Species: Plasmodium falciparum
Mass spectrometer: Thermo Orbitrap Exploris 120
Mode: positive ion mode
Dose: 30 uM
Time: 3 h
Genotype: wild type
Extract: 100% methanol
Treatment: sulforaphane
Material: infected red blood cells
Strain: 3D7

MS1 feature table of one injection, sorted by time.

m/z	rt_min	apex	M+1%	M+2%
627.433	10.57	4.0e5	52	-
586.312	10.57	3.6e5	-	-
229.182	10.57	3.2e5	-	-
194.085	10.59	6.1e5	-	-
348.257	10.59	3.9e5	-	-
227.183	10.59	3.8e5	-	-
456.209	10.59	3.0e5	-	-
300.265	10.59	2.9e5	-	-
333.169	10.59	2.6e5	-	-
74.096	10.61	1.4e6	-	-
235.689	10.61	4.1e5	-	-
230.079	10.61	3.7e5	-	-
188.128	10.61	3.7e5	-	-
252.144	10.61	2.8e5	-	-
684.884	10.61	2.6e5	-	-
112.050	10.62	6.8e5	-	-
684.583	10.62	4.3e5	-	-
362.076	10.62	3.1e5	-	-
345.069	10.62	2.5e5	-	-
495.102	10.64	4.5e5	-	-
362.084	10.64	4.2e5	-	-
247.092	10.65	1.6e6	13	-
341.764	10.65	1.4e6	-	-
214.119	10.65	1.1e6	-	-
258.119	10.65	8.7e5	-	-
258.103	10.65	8.4e5	-	-
292.150	10.65	4.8e5	-	-
210.089	10.65	3.8e5	-	-
191.103	10.67	9.1e5	-	-
413.289	10.67	8.6e5	-	-
340.273	10.67	5.7e5	-	-
326.182	10.67	5.6e5	-	-
259.107	10.67	4.0e5	-	-
515.213	10.67	3.8e5	-	-
445.165	10.67	3.6e5	-	-
679.542	10.67	3.4e5	-	-
301.179	10.67	2.7e5	-	-
369.239	10.67	2.6e5	-	-
342.265	10.67	2.6e5	-	-
469.198	10.68	1.3e6	21	-
315.159	10.68	3.3e5	-	-
238.099	10.68	3.0e5	-	-
261.145	10.68	2.9e5	-	-
336.088	10.70	1.4e6	-	-
104.107	10.70	9.1e5	-	-
347.193	10.70	8.0e5	-	-
340.246	10.70	6.7e5	-	-
873.280	10.70	3.8e5	-	-
227.168	10.70	3.5e5	-	-
145.097	10.71	4.2e5	-	-
296.066	10.71	3.1e5	-	-
491.180	10.71	2.9e5	-	-
411.133	10.71	2.7e5	-	-
614.181	10.71	2.6e5	-	-
425.045	10.73	1.4e6	13	-
338.182	10.73	8.2e5	26	-
258.125	10.73	3.4e5	-	-
322.161	10.73	3.0e5	-	-
293.098	10.73	3.0e5	-	-
618.184	10.73	2.7e5	-	-
435.331	10.73	2.6e5	-	-
219.134	10.73	2.5e5	-	-
88.076	10.74	1.1e6	-	-
144.982	10.76	1.8e6	-	-
277.103	10.76	1.3e6	-	-
432.307	10.76	1.0e6	-	-
250.051	10.76	8.6e5	-	-
310.075	10.76	3.5e5	-	-
331.045	10.76	2.9e5	-	-
106.086	10.77	5.5e5	-	-
315.080	10.77	5.0e5	-	-
226.180	10.77	3.3e5	-	-
319.272	10.77	2.5e5	-	-
166.089	10.79	2.3e6	-	-
89.071	10.79	1.8e6	-	-
74.096	10.79	1.7e6	-	-
497.199	10.79	9.3e5	20	-
307.212	10.79	4.1e5	-	-
351.251	10.79	4.1e5	-	-
342.141	10.79	3.3e5	-	-
253.065	10.79	3.1e5	-	-
299.085	10.79	2.9e5	-	-
416.156	10.79	2.9e5	-	-
193.134	10.79	2.7e5	-	-
412.138	10.79	2.6e5	-	-
252.073	10.80	7.3e5	-	-
377.203	10.80	5.0e5	-	-
403.194	10.80	3.9e5	-	-
235.080	10.80	3.5e5	-	-
462.158	10.80	3.2e5	-	-
158.165	10.80	3.2e5	-	-
304.114	10.80	3.1e5	-	-
417.245	10.80	2.5e5	-	-
228.099	10.82	6.1e5	-	-
512.140	10.82	2.8e5	-	-
308.078	10.83	4.9e5	-	-
923.261	10.83	3.3e5	-	-
161.092	10.83	3.2e5	-	-
308.100	10.85	5.9e5	-	-
346.047	10.85	5.1e5	-	-
215.175	10.85	4.2e5	-	-
383.204	10.85	4.2e5	-	-
383.150	10.85	4.1e5	-	-
760.200	10.85	3.3e5	-	-
321.166	10.85	2.7e5	-	-
168.069	10.85	2.5e5	-	-
637.144	10.85	2.4e5	-	-
179.048	10.86	7.0e5	-	-
340.273	10.86	5.9e5	-	-
72.044	10.86	5.1e5	-	-
541.161	10.86	4.2e5	-	-
276.119	10.86	3.8e5	-	-
229.182	10.86	2.7e5	-	-
498.256	10.88	1.3e6	22	-
637.158	10.88	1.0e6	-	-
309.089	10.88	9.8e5	-	-
198.089	10.88	8.9e5	-	-
251.124	10.88	7.5e5	-	-
233.059	10.88	4.7e5	-	-
684.783	10.88	4.4e5	-	-
227.183	10.88	3.4e5	-	-
760.759	10.88	3.4e5	-	-
306.076	10.89	6.0e5	-	-
122.081	10.89	5.8e5	-	-
395.215	10.89	5.7e5	-	-
372.249	10.89	5.5e5	-	-
264.119	10.89	2.8e5	-	-
296.172	10.91	1.7e6	13	-
702.497	10.91	1.6e6	-	-
308.080	10.91	8.7e5	-	-
177.100	10.91	7.7e5	-	-
233.077	10.91	7.6e5	-	-
922.259	10.91	4.9e5	-	-
353.193	10.91	4.9e5	-	-
148.589	10.91	4.5e5	-	-
453.370	10.91	4.3e5	-	-
855.225	10.91	4.2e5	-	-
331.255	10.91	3.2e5	52	-
340.277	10.91	3.2e5	-	-
285.069	10.91	3.1e5	-	-
198.149	10.91	2.6e5	-	-
263.074	10.91	2.6e5	-	-
244.202	10.92	2.0e6	-	-
595.177	10.92	8.6e5	30	-
340.246	10.92	6.5e5	-	-
760.423	10.92	5.7e5	-	-
277.199	10.92	2.9e5	-	-
638.160	10.92	2.7e5	-	-
219.098	10.92	2.5e5	-	-
760.220	10.92	2.5e5	-	-
252.108	10.94	8.4e5	-	-
134.045	10.94	6.4e5	-	-
308.145	10.94	4.4e5	-	-
641.318	10.94	3.8e5	-	-
265.632	10.94	3.7e5	-	-
246.145	10.94	3.5e5	-	-
412.797	10.94	3.0e5	52	-
203.139	10.94	2.8e5	-	-
259.165	10.94	2.7e5	-	-
343.153	10.96	1.7e6	16	-
162.149	10.96	6.7e5	-	-
855.475	10.96	6.7e5	-	-
190.071	10.96	4.3e5	-	-
798.241	10.96	3.9e5	-	-
263.087	10.97	2.4e6	12	-
513.139	10.97	1.3e6	17	-
316.151	10.97	1.2e6	-	-
276.728	10.97	4.6e5	-	-
229.182	10.97	3.5e5	-	-
396.157	10.97	2.9e5	-	-
86.060	10.99	1.2e6	-	-
453.364	10.99	8.7e5	-	-
384.115	10.99	7.8e5	-	-
340.273	10.99	6.4e5	-	-
587.280	10.99	5.9e5	-	-
613.296	10.99	5.1e5	-	-
679.550	10.99	5.0e5	-	-
304.162	10.99	4.7e5	-	-
157.170	10.99	3.4e5	-	-
473.139	10.99	2.9e5	-	-
356.255	10.99	2.5e5	-	-
799.243	11.00	1.5e6	39	-
499.216	11.00	5.6e5	-	-
613.182	11.00	2.8e5	-	-
174.087	11.00	2.6e5	-	-
696.206	11.02	4.7e5	-	-
703.500	11.02	4.3e5	-	-
674.224	11.02	3.2e5	-	-
446.323	11.02	2.7e5	-	-
724.570	11.03	2.0e6	-	-
476.329	11.03	1.3e6	-	-
306.130	11.03	1.3e6	-	-
132.073	11.05	1.3e6	-	-
367.123	11.05	1.2e6	-	-
184.047	11.05	9.7e5	-	-
760.535	11.05	5.5e5	-	-
943.652	11.05	4.6e5	-	-
855.727	11.05	4.3e5	-	-
454.848	11.05	3.5e5	-	-
726.576	11.05	2.8e5	-	-
125.000	11.06	1.6e6	-	-
760.312	11.06	6.8e5	-	-
472.376	11.06	3.0e5	-	-
222.029	11.06	2.6e5	-	-
578.227	11.08	2.6e6	21	-
184.052	11.08	1.4e6	-	-
132.071	11.08	5.9e5	-	-
592.162	11.08	5.4e5	-	-
598.418	11.08	2.9e5	-	-
307.133	11.08	2.4e5	-	-
132.081	11.09	1.6e6	-	-
132.083	11.09	7.8e5	-	-
971.683	11.09	3.4e5	-	-
358.245	11.11	1.3e6	-	-
572.187	11.11	7.1e5	-	-
98.984	11.11	3.4e5	-	-
368.137	11.12	1.3e6	-	-
641.739	11.12	1.1e6	-	-
74.060	11.12	7.4e5	-	-
561.196	11.12	6.7e5	-	-
184.082	11.14	1.9e6	-	-
367.127	11.14	1.3e6	-	-
498.209	11.14	9.2e5	-	-
361.183	11.14	7.4e5	-	-
370.147	11.14	5.2e5	-	-
526.231	11.14	4.8e5	-	-
386.113	11.14	4.1e5	-	-
810.581	11.15	1.6e6	52	-
733.271	11.15	1.4e6	-	-
286.591	11.15	1.1e6	33	-
862.578	11.15	7.9e5	-	-
636.410	11.15	7.0e5	-	-
446.212	11.15	4.6e5	-	-
312.132	11.15	2.7e5	-	-
584.413	11.17	2.2e6	25	-
132.080	11.17	2.0e6	-	-
378.124	11.17	1.6e6	49	-
132.084	11.17	4.7e5	-	-
132.068	11.17	4.2e5	-	-
570.316	11.17	4.0e5	-	-
469.657	11.17	3.9e5	-	-
132.086	11.17	3.4e5	-	-
125.000	11.18	1.8e6	-	-
203.085	11.18	1.8e6	-	-
518.319	11.18	1.1e6	-	-
134.081	11.18	1.0e6	-	-
263.146	11.18	7.6e5	-	-
323.145	11.18	5.9e5	-	-
104.107	11.18	5.6e5	-	-
652.730	11.18	5.1e5	-	-
316.140	11.18	4.6e5	-	-
556.299	11.20	8.1e5	-	-
432.174	11.20	7.5e5	-	-
339.108	11.20	4.9e5	-	-
114.066	11.20	4.6e5	-	-
459.222	11.20	4.6e5	-	-
532.335	11.20	3.4e5	-	-
944.655	11.20	2.9e5	-	-
367.159	11.21	7.5e5	-	-
184.041	11.21	6.3e5	-	-
184.108	11.21	5.6e5	-	-
473.139	11.21	4.1e5	-	-
184.125	11.21	3.3e5	-	-
84.044	11.23	2.4e6	-	-
367.154	11.23	1.7e6	-	-
389.121	11.23	1.6e6	-	-
184.091	11.23	1.1e6	-	-
504.303	11.23	8.1e5	-	-
453.364	11.23	6.3e5	-	-
371.265	11.23	3.9e5	-	-
855.226	11.23	2.9e5	-	-
419.163	11.24	1.3e6	-	-
75.613	11.24	1.1e6	-	-
618.204	11.24	5.7e5	-	-
419.177	11.24	4.7e5	-	-
855.601	11.24	4.1e5	-	-
355.223	11.24	3.2e5	-	-
206.055	11.26	2.1e6	-	-
129.066	11.26	1.1e6	-	-
427.232	11.26	1.0e6	-	-
453.362	11.26	7.7e5	-	-
611.103	11.26	6.7e5	-	-
485.201	11.26	5.4e5	-	-
353.108	11.26	4.7e5	-	-
131.053	11.26	3.0e5	-	-
397.150	11.27	1.5e6	-	-
302.135	11.27	1.2e6	-	-
213.094	11.27	5.0e5	-	-
718.538	11.27	3.8e5	-	-
120.102	11.27	3.7e5	-	-
246.181	11.27	3.2e5	-	-
352.064	11.27	3.2e5	-	-
790.559	11.27	2.5e5	-	-
276.155	11.29	1.1e6	-	-
205.082	11.29	3.5e5	-	-
274.103	11.29	3.3e5	-	-
263.050	11.30	1.4e6	-	-
335.064	11.30	9.8e5	-	-
435.146	11.30	7.6e5	-	-
518.130	11.30	6.4e5	-	-
290.097	11.30	4.4e5	-	-
788.672	11.30	3.6e5	-	-
450.100	11.30	3.5e5	-	-
614.139	11.30	3.1e5	-	-
80.037	11.30	2.5e5	-	-
519.114	11.32	1.2e6	24	-
270.083	11.32	7.2e5	-	-
378.146	11.32	5.2e5	-	-
359.148	11.32	4.4e5	-	-
364.073	11.32	3.5e5	-	-
232.598	11.32	3.4e5	-	-
613.183	11.32	3.3e5	-	-
239.149	11.32	3.0e5	-	-
810.600	11.32	2.8e5	-	-
413.162	11.33	1.9e6	19	-
511.096	11.33	5.2e5	-	-
455.253	11.33	4.8e5	-	-
148.064	11.33	4.6e5	-	-
672.181	11.33	4.0e5	-	-
704.578	11.33	3.8e5	-	-
342.133	11.33	3.7e5	-	-
334.054	11.33	2.9e5	-	-
289.093	11.35	1.7e6	-	-
110.071	11.35	1.1e6	-	-
378.070	11.35	8.2e5	-	-
147.072	11.35	7.4e5	-	-
338.050	11.35	5.1e5	-	-
719.058	11.35	4.4e5	-	-
340.028	11.35	4.1e5	-	-
267.098	11.35	3.7e5	-	-
746.569	11.35	3.5e5	-	-
213.123	11.35	3.1e5	-	-
531.251	11.35	2.6e5	-	-
447.137	11.35	2.4e5	-	-
483.150	11.36	7.0e5	-	-
212.101	11.36	5.6e5	-	-
790.624	11.36	4.2e5	-	-
811.669	11.36	3.4e5	-	-
157.074	11.36	2.6e5	-	-
157.170	11.36	2.6e5	-	-
731.606	11.36	2.6e5	-	-
173.021	11.38	1.1e6	-	-
195.080	11.38	1.0e6	-	-
341.149	11.38	1.0e6	-	-
431.073	11.38	9.9e5	-	-
356.087	11.38	4.8e5	-	-
905.680	11.38	3.3e5	-	-
360.061	11.38	2.7e5	-	-
547.136	11.38	2.5e5	-	-
713.067	11.39	1.9e6	-	-
186.106	11.39	1.6e6	-	-
711.070	11.39	1.4e6	-	-
717.061	11.39	8.3e5	-	-
245.169	11.39	5.5e5	-	-
435.166	11.39	5.3e5	-	-
212.101	11.39	5.1e5	-	-
116.071	11.39	3.9e5	-	-
112.050	11.39	3.7e5	-	-
808.585	11.39	2.8e5	-	-
375.199	11.39	2.7e5	-	-
785.589	11.39	2.6e5	-	-
715.064	11.41	1.3e6	-	-
117.139	11.41	1.0e6	-	-
787.669	11.41	6.9e5	-	-
130.054	11.41	4.8e5	-	-
679.550	11.41	4.6e5	-	-
146.092	11.41	4.4e5	-	-
441.184	11.41	4.1e5	-	-
340.047	11.41	4.0e5	-	-
177.043	11.41	3.4e5	-	-
244.094	11.41	3.4e5	-	-
817.707	11.41	3.1e5	-	-
308.064	11.41	3.1e5	-	-
699.256	11.41	2.6e5	-	-
300.084	11.42	1.9e6	14	-
202.107	11.42	7.7e5	-	-
446.154	11.42	7.5e5	-	-
229.088	11.42	6.9e5	-	-
293.146	11.42	5.1e5	-	-
409.154	11.44	7.6e5	-	-
709.073	11.44	7.0e5	-	-
212.089	11.44	5.9e5	-	-
171.076	11.44	5.1e5	-	-
102.128	11.44	3.8e5	-	-
299.258	11.44	3.8e5	-	-
215.094	11.44	3.2e5	-	-
131.047	11.44	2.9e5	-	-
373.245	11.44	2.5e5	-	-
198.124	11.44	2.5e5	-	-
754.158	11.46	3.6e5	-	-
225.123	11.46	3.1e5	-	-
111.055	11.46	2.8e5	-	-
232.092	11.47	8.1e5	-	-
535.164	11.47	6.8e5	-	-
130.053	11.47	6.3e5	-	-
245.106	11.47	5.3e5	-	-
213.095	11.47	4.9e5	-	-
762.246	11.47	3.8e5	-	-
179.041	11.47	3.7e5	-	-
124.039	11.47	3.1e5	-	-
